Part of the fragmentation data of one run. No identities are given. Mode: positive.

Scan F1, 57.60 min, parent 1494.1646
mass = [720.6541, 747.6561, 774.6398, 746.6816, 748.6632, 788.6569, 761.6553, 745.6895, 760.6887, 734.6590, 771.6704, 772.6775, 957.7664, 721.6387, 722.6909, 930.7056, 719.7722, 1435.2531, 775.7803, 749.6716, 929.7589, 744.6879, 1434.1383, 718.6837, 773.7501];
height = [1000, 961, 767, 765, 344, 170, 168, 123, 122, 106, 100, 99, 98, 91, 89, 89, 88, 86, 79, 77, 65, 59, 59, 58, 56];

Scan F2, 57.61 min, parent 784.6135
mass = [184.1189, 725.5686, 601.5548, 663.6050, 724.6406, 486.6714, 198.1527, 640.7640, 437.2964, 643.7122, 528.3687, 630.6870];
height = [1000, 732, 174, 122, 119, 116, 111, 74, 63, 50, 49, 46];

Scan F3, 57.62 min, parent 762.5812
mass = [638.7528, 185.0535, 184.1715, 637.7023, 464.2512, 582.5472, 579.5601, 752.4806, 478.3246, 639.7952, 186.1158, 721.9525];
height = [1000, 564, 540, 340, 286, 277, 191, 153, 142, 123, 121, 53];

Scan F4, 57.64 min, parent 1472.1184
mass = [1111.7142, 748.8159, 749.7960, 722.0253, 1112.5251, 722.7275, 750.7635, 747.7523, 723.8663, 737.7678, 736.7728, 735.5627, 724.6384, 933.2657, 1046.4812, 764.7017, 761.6659, 669.3740, 760.6946, 931.9265, 762.7628, 746.7112, 1413.4088, 1412.3334, 751.5268, 904.7087, 763.7051, 368.1509, 633.0331, 907.7968, 728.0263];
height = [1000, 655, 634, 590, 588, 548, 404, 362, 249, 178, 149, 125, 115, 114, 111, 101, 91, 77, 75, 74, 73, 57, 51, 51, 50, 49, 48, 47, 46, 45, 44];

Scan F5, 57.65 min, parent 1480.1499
mass = [720.6152, 760.6151, 759.6335, 758.5898, 721.6378, 734.6295, 746.7343, 719.8858, 747.7233, 774.6642, 761.7095, 732.6798, 943.7264, 733.6384, 735.6698, 773.7131, 1420.1597, 903.6809, 745.8593, 722.6891, 772.8546, 1421.1831, 718.7128];
height = [1000, 649, 369, 306, 305, 196, 113, 109, 107, 100, 94, 91, 81, 79, 67, 59, 59, 52, 51, 46, 43, 43, 42];

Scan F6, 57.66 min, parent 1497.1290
mass = [184.0705, 185.0738, 186.0749, 198.0860, 104.1055, 1298.3945, 464.3418];
height = [1000, 181, 108, 97, 49, 46, 44];

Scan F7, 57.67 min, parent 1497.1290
mass = [1137.3276, 722.7007, 776.6978, 721.7068, 720.6320, 775.5958, 1138.0597, 1124.6710, 1125.4818, 723.6233, 777.7144, 774.8025, 748.5775, 749.7058, 790.6480, 750.7310, 735.7350, 747.6733, 1138.9006, 763.5936, 960.8035, 760.7000, 746.7089, 788.7650, 724.4909, 789.8192, 1438.1801, 1113.2925, 856.4028, 958.8938, 931.6857, 751.6406, 737.6930, 1230.4233, 734.6163, 932.6362];
height = [1000, 936, 892, 865, 696, 696, 644, 540, 439, 409, 340, 329, 294, 292, 226, 200, 173, 172, 142, 118, 106, 101, 96, 95, 94, 93, 91, 89, 84, 81, 75, 68, 68, 66, 66, 65];

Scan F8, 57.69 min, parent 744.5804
mass = [184.0199, 603.5802, 684.5205, 504.3435];
height = [1000, 126, 122, 95];

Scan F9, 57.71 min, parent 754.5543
mass = [390.3031, 391.3059, 389.2997, 365.2596, 364.2567, 366.2625, 695.4902, 184.0709, 267.2838, 266.2806, 464.3446];
height = [1000, 688, 485, 167, 132, 86, 77, 68, 60, 49, 48];

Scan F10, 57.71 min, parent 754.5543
mass = [695.6635, 724.5912, 490.2796, 364.4031, 711.6766, 404.4268, 694.7538, 391.4358, 723.7230, 427.2574, 696.4209, 437.3162, 735.7301, 471.4355, 531.7338, 727.8959];
height = [1000, 322, 314, 298, 292, 251, 185, 180, 177, 161, 152, 151, 119, 117, 98, 64];

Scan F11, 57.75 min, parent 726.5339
mass = [364.2121, 363.3205, 469.3181, 602.7103, 600.5295, 564.7145, 434.5148, 328.3747, 666.7682];
height = [1000, 353, 326, 325, 174, 165, 159, 154, 110];

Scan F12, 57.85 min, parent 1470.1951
mass = [184.0706, 185.0742, 186.0748, 124.9981];
height = [1000, 203, 103, 43];

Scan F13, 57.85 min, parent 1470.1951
mass = [748.6616, 747.6688, 722.6803, 721.5889, 749.7739, 723.7191, 746.6722, 720.6191, 736.7406, 762.7579, 750.7645, 734.7181, 735.7897, 1410.4255, 724.6061, 905.8207, 932.7094, 931.9552, 1411.2758, 763.7618, 761.8252, 906.6210, 930.7030, 904.3467];
height = [1000, 836, 726, 639, 498, 449, 290, 247, 191, 143, 141, 119, 112, 109, 100, 99, 96, 90, 65, 63, 56, 54, 53, 50];

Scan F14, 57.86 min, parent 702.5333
mass = [339.2845, 266.2803, 313.2691, 95.0843, 364.2562, 109.0997, 97.0999, 135.1149, 121.0995, 149.1303, 292.2957, 111.1154, 265.2486, 123.1151, 107.0842, 247.2385, 93.0687];
height = [1000, 304, 228, 192, 154, 123, 121, 119, 117, 69, 52, 52, 51, 50, 48, 47, 41];

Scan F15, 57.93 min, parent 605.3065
mass = [279.1105, 271.2017, 605.3061, 335.1724, 215.1397, 223.0485, 297.1208, 213.1606, 159.0781, 243.1709, 343.0810, 193.0384, 241.0589, 493.1829, 361.0910, 225.0641];
height = [1000, 541, 495, 404, 267, 243, 134, 112, 103, 87, 86, 81, 71, 68, 65, 40];

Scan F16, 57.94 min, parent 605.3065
mass = [549.2872, 335.1793, 279.1007, 493.2365, 271.2001, 297.1876, 241.1554, 223.1092, 399.1589, 343.0460, 437.2288, 353.2212, 159.1001, 215.1751];
height = [1000, 946, 830, 589, 338, 327, 221, 153, 134, 126, 117, 112, 76, 71];

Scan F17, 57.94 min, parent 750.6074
mass = [184.0706, 186.0748, 185.0742, 187.0784];
height = [1000, 460, 434, 102];

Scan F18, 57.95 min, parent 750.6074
mass = [184.0691, 186.0736, 185.0221, 186.9840, 364.2001, 390.3526, 387.7424];
height = [1000, 421, 406, 78, 76, 61, 42];

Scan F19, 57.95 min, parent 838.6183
mass = [184.0919, 820.8521, 538.7683, 563.5132, 539.7714, 389.1769, 185.1692, 715.5077, 697.5872, 373.2331, 532.6032, 655.7011, 658.7551];
height = [1000, 261, 138, 121, 116, 111, 107, 101, 87, 86, 86, 66, 61];

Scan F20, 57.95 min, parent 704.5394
mass = [340.2879, 341.2910, 339.2844, 184.0706, 365.2594, 364.2561, 366.2623, 314.2729, 313.2691, 315.2751, 185.0741];
height = [1000, 635, 578, 527, 160, 108, 82, 64, 44, 42, 41];

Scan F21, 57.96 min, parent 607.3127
mass = [607.3130, 280.1141, 279.1107, 281.1165, 223.0487, 298.1244, 224.0521, 495.1893, 344.0851, 336.1761, 299.1271, 297.1208, 242.0625, 551.2509, 345.0869, 241.0594, 362.0954, 343.0815, 337.1784, 494.1894, 363.0980, 418.1564, 225.0518, 400.1468, 361.0934, 419.1579, 147.1144, 354.1863, 401.1491, 243.0650, 226.0673];
height = [1000, 645, 458, 324, 130, 113, 99, 90, 82, 67, 66, 63, 62, 56, 56, 50, 48, 48, 47, 44, 39, 37, 35, 35, 32, 30, 29, 28, 28, 26, 26];

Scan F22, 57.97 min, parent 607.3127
mass = [280.0980, 551.3201, 495.2018, 279.0992, 336.1607, 494.2940, 281.1794, 337.2005, 550.3369, 298.1238, 297.1659, 299.0985, 335.2455, 241.0266, 242.0795, 355.2749, 223.0808, 354.2687, 243.1977, 344.0913, 400.2688, 438.2410, 224.0208, 343.0694, 401.2405, 439.1076, 363.1794, 345.1046, 487.2970, 272.2499, 225.0797, 493.3991, 159.1113, 273.3126, 271.1698, 266.2892];
height = [1000, 970, 805, 590, 472, 438, 426, 361, 348, 318, 315, 292, 227, 214, 164, 150, 147, 144, 141, 137, 131, 124, 106, 103, 100, 99, 79, 73, 61, 58, 58, 57, 55, 54, 53, 53];

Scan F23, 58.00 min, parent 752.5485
mass = [364.2970, 389.3388, 734.6226, 390.3060];
height = [1000, 430, 151, 55];

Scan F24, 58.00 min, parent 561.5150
mass = [279.2644, 95.0843, 121.0995, 135.1150, 109.0998, 97.1000, 107.0842, 93.0687, 97.0636, 149.1304, 123.1153, 111.1154, 543.5040, 137.1304, 247.2385, 219.2072];
height = [1000, 500, 382, 313, 275, 250, 208, 203, 198, 135, 127, 92, 75, 60, 43, 42];

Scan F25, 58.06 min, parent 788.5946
mass = [184.0648, 185.0396, 596.7035, 770.9324, 608.7529, 626.7246, 642.8028, 662.7476, 186.1306, 226.1912, 490.3143, 647.8414, 324.7840, 311.1212, 503.2063, 522.3578, 489.5240, 463.2801];
height = [1000, 347, 224, 181, 172, 168, 168, 159, 156, 141, 139, 134, 95, 76, 66, 60, 58, 53];

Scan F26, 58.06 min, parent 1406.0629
mass = [801.2635, 1298.6215, 1153.4375, 917.8815, 589.2842, 648.1899, 387.4587, 1358.8889, 640.5222, 488.7717, 786.2150, 664.6516, 665.8743, 662.8170, 269.7536, 893.3096, 228.9828, 1096.3799, 771.4951, 888.3644, 1351.4166, 714.0696];
height = [1000, 558, 405, 300, 278, 253, 234, 220, 219, 218, 210, 209, 208, 203, 199, 199, 198, 196, 191, 191, 189, 187];

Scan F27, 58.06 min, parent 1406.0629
mass = [1153.3297, 1397.1757, 461.7662];
height = [1000, 493, 96];

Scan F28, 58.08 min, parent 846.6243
mass = [787.6060, 183.9719, 786.7004, 740.6289, 789.0557, 791.5172, 828.7264, 605.5473, 802.3727, 558.2593];
height = [1000, 948, 329, 266, 234, 185, 135, 102, 79, 51];

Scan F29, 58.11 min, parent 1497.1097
mass = [184.0708, 185.0744, 186.0750, 124.9981];
height = [1000, 235, 131, 50];

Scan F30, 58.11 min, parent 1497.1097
mass = [748.6625, 749.6533, 747.6541, 750.6368, 746.6239, 762.6735, 763.6523, 932.8058, 931.7720, 761.7211, 1437.3348, 764.7758, 933.7239];
height = [1000, 839, 760, 318, 273, 136, 121, 103, 97, 89, 57, 54, 44];

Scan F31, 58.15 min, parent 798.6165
mass = [755.5225, 184.0018, 185.0133, 657.5583, 414.2973, 675.6572, 186.0080, 505.3340, 591.6300, 739.5043, 613.6063];
height = [1000, 835, 187, 184, 99, 92, 87, 62, 51, 50, 49];

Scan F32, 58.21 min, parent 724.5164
mass = [184.0706, 164.0060, 120.9645, 185.0742, 186.0748, 681.4725, 279.2644, 441.2317, 561.5157, 583.4966, 95.0842, 121.0995, 145.9957, 135.1149, 187.0786, 109.0998, 97.0634, 417.2307, 107.0840, 97.0998];
height = [1000, 484, 395, 389, 373, 299, 246, 158, 128, 117, 90, 84, 81, 75, 59, 59, 54, 48, 44, 42];

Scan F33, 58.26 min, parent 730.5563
mass = [340.2879, 184.0706, 339.2845, 341.2910, 391.2747, 392.2767, 390.2714];
height = [1000, 875, 591, 546, 147, 101, 85];

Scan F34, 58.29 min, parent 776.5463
mass = [184.0706, 385.2682, 186.0749, 185.0744, 392.2858, 294.3111, 187.0774];
height = [1000, 315, 279, 279, 73, 71, 65];

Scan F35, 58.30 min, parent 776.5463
mass = [392.2734, 385.2692, 758.5563, 591.5970];
height = [1000, 337, 189, 59];

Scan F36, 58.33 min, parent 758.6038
mass = [294.3011, 184.1190, 634.6830, 448.4506, 296.3675, 295.2672];
height = [1000, 113, 68, 51, 48, 47];

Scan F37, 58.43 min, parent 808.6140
mass = [749.5521, 183.9627, 667.5883, 625.6332, 628.7284];
height = [1000, 933, 498, 402, 162];

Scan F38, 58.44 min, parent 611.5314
mass = [95.0843, 93.0688, 307.2955, 121.0996, 109.0999, 97.0637, 135.1148, 107.0841, 91.0531, 119.0839, 105.0685, 611.5287, 133.0995, 283.2592, 284.2627, 97.1001, 131.0839, 145.0993, 149.1308, 123.1153, 285.0058, 201.1612, 285.2180, 499.2282, 159.1147, 147.1145, 286.0043, 175.1460, 356.0658, 203.1761, 243.2093, 117.0680, 149.0429, 173.1297, 593.5239, 185.1296];
height = [1000, 798, 737, 726, 697, 579, 541, 540, 534, 517, 471, 418, 391, 374, 350, 284, 271, 269, 229, 197, 177, 165, 164, 152, 145, 144, 143, 141, 127, 123, 119, 118, 118, 117, 115, 110];

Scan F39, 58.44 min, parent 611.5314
mass = [307.3443, 593.5555, 269.2906, 537.5839, 285.2236, 519.5530, 575.6221, 355.2259, 495.5810, 305.3388, 283.3076, 453.4400, 289.3329, 284.3554, 187.0908, 551.5150, 215.1067, 555.3146, 521.5331, 529.4595, 203.2040, 373.3161, 197.1659];
height = [1000, 582, 261, 258, 217, 203, 180, 125, 114, 112, 107, 88, 76, 71, 63, 63, 58, 53, 49, 47, 43, 43, 41];

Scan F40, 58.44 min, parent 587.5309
mass = [95.0843, 109.0997, 121.0995, 135.1148, 93.0686, 107.0842, 587.5392, 97.0998, 133.0993, 97.0635, 305.2795, 119.0840, 123.1153, 149.1306, 147.1145, 91.0530, 105.0686, 569.5172, 137.0937, 111.1151, 137.1307, 163.1455, 161.1304, 265.2512, 95.0476, 362.6537, 175.1458, 423.4709, 417.7034, 93.9750, 352.9100, 338.2166, 567.9800];
height = [1000, 725, 654, 439, 385, 358, 354, 306, 271, 258, 257, 251, 227, 208, 201, 181, 170, 140, 133, 121, 88, 88, 84, 68, 54, 51, 50, 48, 46, 43, 43, 42, 40];

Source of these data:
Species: Homo sapiens
Instrument: LTQ Orbitrap Velos
Method: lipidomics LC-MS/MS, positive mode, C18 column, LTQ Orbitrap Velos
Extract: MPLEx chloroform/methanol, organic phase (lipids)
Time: 7 h
Treatment: pandemic H1N1 influenza virus (Cal04)
Strain: Calu-3
Material: cultured lung cells, lipid extract
Project: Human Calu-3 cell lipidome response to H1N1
